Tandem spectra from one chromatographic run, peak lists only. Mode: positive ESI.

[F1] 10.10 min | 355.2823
mz: [105.0322,353.2798,355.2841]
intensity: [4,5,100]

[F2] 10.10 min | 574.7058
mz: [174.0726,209.0332,247.0467,249.0634,291.1947,307.1042,337.1047,365.1468,571.3887,571.7205]
intensity: [54,29,31,43,39,45,30,41,100,45]

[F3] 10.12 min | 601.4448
mz: [317.1732,318.1765,319.1817,411.3642,412.3666,599.4342,601.4447]
intensity: [100,16,4,12,5,3,28]

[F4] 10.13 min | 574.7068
mz: [174.0732,203.0946,232.1125,247.0465,249.0645,291.1948,307.1032,365.1408,571.3868,571.7217]
intensity: [66,44,31,46,58,44,43,37,100,39]

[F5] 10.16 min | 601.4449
mz: [317.1732,318.1771,411.3634,412.3670,413.3694,601.4461]
intensity: [15,3,100,35,5,5]

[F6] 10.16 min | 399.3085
mz: [105.0349,115.9646,118.9684,379.3088,396.4634,397.2901,397.4658,399.3096]
intensity: [3,4,3,3,14,4,7,100]

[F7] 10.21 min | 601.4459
mz: [315.1568,317.1732,318.1773,319.1841,411.3639,599.4300,601.4454]
intensity: [5,100,18,3,7,4,43]

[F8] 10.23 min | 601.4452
mz: [315.1576,317.1738,318.1772,319.1881,411.3615,412.3700,599.4357,601.4447]
intensity: [5,100,17,14,8,3,6,34]

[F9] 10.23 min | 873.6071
mz: [117.0908,175.1335,389.2526,447.2943,505.3369,563.3779,621.4212,679.4629,737.5026,873.6067]
intensity: [7,6,7,9,8,7,8,7,7,100]

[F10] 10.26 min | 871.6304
mz: [117.0909,175.1339,389.2518,447.2940,505.3371,563.3774,621.4189,679.4605,737.5036,795.5458]
intensity: [100,94,55,84,91,77,75,78,79,55]

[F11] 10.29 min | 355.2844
mz: [95.0854,105.0310,355.2838]
intensity: [4,4,100]

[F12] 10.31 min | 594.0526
mz: [174.0722,209.0313,232.1160,247.0468,249.0634,307.1058,423.1898,590.4012,590.7360,591.0698]
intensity: [38,25,27,24,31,29,28,27,100,72]

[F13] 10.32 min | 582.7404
mz: [117.0911,175.1345,351.2285,389.2504,409.2708,438.2906,447.2915,467.3126,505.3367,563.3823]
intensity: [55,48,43,91,49,64,100,44,70,43]

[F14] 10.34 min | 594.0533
mz: [174.0723,175.0698,203.0928,232.1157,249.0615,307.1048,590.4030,590.7364,591.0709,591.4029]
intensity: [37,22,26,27,36,27,36,100,48,30]

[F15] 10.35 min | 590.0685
mz: [174.0727,175.0701,203.0939,232.1156,247.0495,249.0611,333.2044,447.2911,505.3384,590.0671]
intensity: [16,11,15,13,8,10,31,8,9,100]

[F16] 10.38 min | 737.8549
mz: [117.0911,175.1324,389.2530,438.2915,447.2960,467.3124,496.3323,505.3362,563.3769,621.4163]
intensity: [100,79,60,60,72,66,68,68,54,53]

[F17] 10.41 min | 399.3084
mz: [105.0343,115.9646,144.1402,396.4187,396.4557,397.2973,397.3506,397.4308,399.3091]
intensity: [3,5,5,13,8,4,4,8,100]

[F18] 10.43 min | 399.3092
mz: [115.9645,159.1147,393.9740,396.4258,397.2943,397.3493,397.4644,399.3102]
intensity: [4,3,3,4,3,14,2,100]

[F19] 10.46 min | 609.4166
mz: [174.0728,203.0944,232.1139,233.1142,247.0471,249.0616,389.2513,447.2915,505.3344,609.4143]
intensity: [19,15,17,8,8,13,8,13,9,100]

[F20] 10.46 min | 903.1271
mz: [117.0912,175.1328,389.2524,447.2950,563.3787,621.4188,679.4618,737.5029,901.6191,903.1284]
intensity: [9,7,7,8,8,9,8,8,16,100]

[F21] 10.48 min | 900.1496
mz: [117.0908,175.1333,186.1239,233.1757,447.2926,505.3357,563.3777,621.4208,679.4618,737.5022]
intensity: [85,100,53,59,73,70,69,68,69,76]

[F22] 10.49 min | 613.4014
mz: [174.0724,175.0708,203.0947,232.1161,247.0490,249.0627,307.1069,609.7454,610.0845,610.4163]
intensity: [33,21,25,25,22,26,26,37,100,48]

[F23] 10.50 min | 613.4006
mz: [174.0726,203.0952,232.1147,249.0622,307.1038,365.1455,563.3784,609.7512,610.0830,610.4166]
intensity: [36,23,25,31,23,23,25,61,100,62]

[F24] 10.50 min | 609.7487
mz: [174.0735,175.0694,203.0939,232.1152,249.0626,389.2532,447.2943,505.3368,563.3786,609.7505]
intensity: [10,5,8,8,6,7,11,8,7,100]

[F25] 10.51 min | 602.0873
mz: [117.0909,175.1338,319.1893,380.2474,389.2529,409.2691,438.2867,447.2947,505.3380,563.3817]
intensity: [69,41,42,41,84,50,49,100,51,42]

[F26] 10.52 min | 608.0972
mz: [117.0902,155.0779,174.0726,203.0948,232.1149,249.0641,261.1360,389.2530,447.2938,505.3335]
intensity: [53,55,100,76,74,51,47,48,74,62]

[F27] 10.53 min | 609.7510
mz: [117.0903,174.0727,203.0938,232.1138,249.0617,389.2508,447.2917,505.3363,563.3788,609.7504]
intensity: [7,11,9,9,7,6,10,7,7,100]

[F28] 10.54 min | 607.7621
mz: [117.0909,155.0762,174.0730,175.1347,203.0944,232.1147,389.2522,447.2935,505.3392,563.3782]
intensity: [67,57,77,50,98,60,61,100,74,51]

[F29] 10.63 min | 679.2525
mz: [337.1060,338.1089,365.1377,366.1394,367.1429,677.4495,677.4932]
intensity: [48,10,100,26,2,2,4]

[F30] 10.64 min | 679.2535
mz: [337.1062,338.1086,365.1370,366.1402,367.1411,677.4988]
intensity: [51,10,100,19,4,2]

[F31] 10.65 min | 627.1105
mz: [317.1748,389.2514,438.2893,447.2971,496.3279,505.3389,563.3772,621.4188,624.0347,625.5041]
intensity: [47,34,20,35,20,20,19,26,100,55]

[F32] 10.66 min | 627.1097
mz: [174.0722,317.1736,318.1786,389.2509,447.2926,505.3365,563.3769,621.4177,624.0314,625.5021]
intensity: [13,100,15,15,18,13,17,16,63,44]

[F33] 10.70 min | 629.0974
mz: [117.0915,174.0724,232.1144,317.1738,409.2701,447.2939,505.3362,563.3789,621.4184,629.0972]
intensity: [8,10,8,25,8,13,12,9,10,100]

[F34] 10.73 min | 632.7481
mz: [174.0725,203.0925,232.1142,249.0645,365.1517,621.4165,629.0966,629.4314,629.7660,630.1014]
intensity: [24,22,17,17,15,18,48,100,62,24]

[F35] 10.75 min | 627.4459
mz: [117.0905,174.0715,203.0938,232.1149,389.2523,447.2944,505.3349,563.3771,621.4184,624.0323]
intensity: [54,72,63,55,64,100,79,68,58,68]

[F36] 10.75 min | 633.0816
mz: [174.0721,203.0942,232.1143,249.0636,307.1044,563.3774,621.4178,629.4324,629.7659,630.0978]
intensity: [51,48,46,40,35,35,43,92,100,41]

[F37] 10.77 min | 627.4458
mz: [117.0913,174.0725,232.1147,389.2512,438.2874,447.2949,505.3362,563.3775,621.4198,624.0346]
intensity: [71,70,79,79,67,100,95,69,71,79]

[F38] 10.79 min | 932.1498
mz: [117.0912,389.2541,447.2944,505.3344,563.3781,621.4188,679.4614,737.5031,795.5444,932.1497]
intensity: [6,6,8,8,8,8,9,8,8,100]

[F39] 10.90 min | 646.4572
mz: [115.0751,117.0909,174.0714,231.9423,254.9583,389.2541,447.2923,505.3359,563.3761,621.4198]
intensity: [73,62,68,83,72,84,100,73,74,76]

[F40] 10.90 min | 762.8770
mz: [117.0910,389.2535,409.2699,447.2950,467.3112,496.3307,525.3503,563.3773,679.4581,737.5013]
intensity: [100,78,94,86,69,71,62,72,89,82]

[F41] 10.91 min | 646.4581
mz: [117.0906,174.0721,231.9431,337.1054,389.2539,438.2868,447.2939,505.3374,563.3768,621.4216]
intensity: [64,60,68,66,89,79,100,82,76,74]

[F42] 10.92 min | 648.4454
mz: [117.0911,174.0725,231.9431,337.1062,389.2507,438.2887,447.2951,505.3375,621.4175,648.4449]
intensity: [8,7,9,18,10,8,12,10,11,100]

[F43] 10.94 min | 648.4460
mz: [117.0908,337.1057,389.2509,409.2675,447.2925,467.3097,505.3376,563.3799,621.4196,648.4451]
intensity: [6,11,9,7,10,6,11,9,11,100]

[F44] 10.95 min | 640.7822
mz: [117.0900,380.2461,389.2505,409.2678,438.2885,447.2946,467.3120,505.3361,563.3790,621.4173]
intensity: [77,49,78,71,64,100,52,75,60,49]

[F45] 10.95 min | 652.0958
mz: [174.0733,203.0936,232.1133,337.1060,563.3779,621.4193,648.4438,648.7775,649.1124,649.4492]
intensity: [14,9,9,28,9,9,79,100,58,18]

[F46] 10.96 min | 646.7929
mz: [117.0912,389.2513,409.2685,438.2900,447.2950,467.3094,496.3311,505.3363,563.3777,621.4197]
intensity: [64,89,55,49,100,55,47,84,90,75]

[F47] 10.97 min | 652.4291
mz: [174.0727,203.0939,232.1141,249.0630,307.1024,337.1043,648.4434,648.7788,649.1128,649.4462]
intensity: [28,25,19,26,18,41,20,94,100,36]

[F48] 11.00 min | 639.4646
mz: [117.0902,175.1329,380.2468,389.2514,409.2697,438.2902,447.2936,467.3098,496.3312,505.3350]
intensity: [65,51,58,68,65,65,100,59,48,74]

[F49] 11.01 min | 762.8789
mz: [117.0908,175.1329,233.1734,438.2905,447.2956,467.3074,496.3306,525.3554,679.4656,737.5059]
intensity: [80,70,68,68,67,100,83,76,76,73]

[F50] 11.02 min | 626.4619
mz: [99.0805,108.0866,117.0914,175.1334,478.9933,541.0129,559.0178,622.0251,623.0319,624.0345]
intensity: [6,5,12,7,4,8,4,5,100,26]

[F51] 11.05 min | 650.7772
mz: [174.0723,249.0638,337.1059,505.3341,563.3790,621.4179,648.1104,648.4451,648.7797,649.1135]
intensity: [5,5,7,5,5,5,86,100,62,26]

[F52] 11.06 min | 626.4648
mz: [87.0430,99.0788,117.0921,175.1344,478.9940,541.0085,559.0212,622.0270,623.0330,624.0328]
intensity: [4,5,8,5,5,11,6,4,100,26]

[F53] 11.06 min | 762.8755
mz: [117.0907,389.2543,409.2705,438.2920,447.2943,467.3119,496.3312,505.3345,621.4187,737.5063]
intensity: [86,75,73,85,79,100,75,74,71,70]

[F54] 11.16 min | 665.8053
mz: [117.0914,389.2526,409.2711,438.2920,447.2940,467.3097,505.3363,563.3765,621.4216,663.4655]
intensity: [73,70,71,60,90,75,100,71,96,70]

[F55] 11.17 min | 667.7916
mz: [387.2363,389.2520,409.2694,438.2893,447.2926,467.3105,505.3341,563.3773,621.4194,667.7913]
intensity: [6,8,10,7,12,8,9,9,10,100]

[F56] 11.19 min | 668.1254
mz: [389.2509,409.2671,438.2902,447.2961,467.3099,496.3310,505.3344,563.3779,621.4191,668.1269]
intensity: [14,10,12,14,12,9,14,11,13,100]

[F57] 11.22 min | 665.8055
mz: [117.0909,175.1333,380.2474,389.2520,438.2879,447.2938,467.3092,505.3372,563.3774,621.4208]
intensity: [78,53,59,77,62,100,59,91,76,60]

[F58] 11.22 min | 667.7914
mz: [389.2516,409.2686,438.2880,447.2930,467.3099,496.3298,505.3354,563.3776,621.4202,667.7927]
intensity: [8,8,7,10,7,5,7,8,8,100]

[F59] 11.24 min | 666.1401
mz: [117.0910,389.2511,409.2687,438.2886,447.2940,467.3094,496.3328,505.3343,563.3791,621.4184]
intensity: [80,98,61,76,97,67,64,90,97,100]

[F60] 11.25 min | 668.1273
mz: [380.2465,389.2517,409.2680,438.2903,447.2943,467.3101,505.3354,563.3776,621.4188,668.1265]
intensity: [8,11,10,12,14,11,11,11,14,100]

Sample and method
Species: Homo sapiens
Acquired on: maXis
Study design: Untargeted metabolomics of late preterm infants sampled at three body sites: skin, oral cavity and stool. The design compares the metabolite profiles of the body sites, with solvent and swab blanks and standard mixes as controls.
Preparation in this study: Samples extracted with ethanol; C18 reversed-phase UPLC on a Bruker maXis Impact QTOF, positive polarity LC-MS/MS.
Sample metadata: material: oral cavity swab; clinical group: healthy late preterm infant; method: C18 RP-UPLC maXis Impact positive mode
